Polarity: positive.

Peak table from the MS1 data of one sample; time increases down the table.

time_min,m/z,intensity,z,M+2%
14.88,391.283,1.1e4,-,-
14.91,385.113,6.9e3,-,-
14.94,249.206,1.8e4,-,-
14.98,378.018,5.6e3,-,-
15.01,382.029,1.5e4,-,-
15.01,490.137,1.2e4,-,-
15.01,224.011,8.9e3,-,-
15.01,199.029,6.3e3,-,-
15.04,469.339,6.3e3,-,-
15.09,294.264,1.3e4,-,-
15.09,189.019,4.8e3,-,-
15.12,220.117,3.2e4,-,-
15.12,220.114,2.6e4,-,-
15.12,381.035,2.4e4,-,-
15.12,346.092,2.1e4,-,-
15.12,346.087,1.2e4,-,-
15.12,1125.681,1.1e4,-,-
15.12,117.589,6.2e3,-,-
15.15,318.154,1.2e4,-,-
15.15,1139.651,1.2e4,-,-
15.15,143.117,8.9e3,-,-
15.18,391.284,9.3e3,-,-
15.18,142.097,7.4e3,-,-
15.24,356.074,2.6e4,-,-
15.24,746.234,2.1e4,-,-
15.24,224.185,1.4e4,-,-
15.24,198.185,1.1e4,-,-
15.28,143.118,1.4e4,-,-
15.28,654.200,1.4e4,-,-
15.28,812.420,7.9e3,-,-
15.32,381.035,2.1e4,-,-
15.32,506.170,1.0e4,-,-
15.32,188.021,5.5e3,-,-
15.36,224.012,1.3e4,-,-
15.36,223.540,1.2e4,-,-
15.36,188.020,5.7e3,-,-
15.43,382.029,1.5e4,-,-
15.43,377.052,4.6e3,-,-
15.46,559.362,5.8e3,-,-
15.46,405.460,5.5e3,-,-
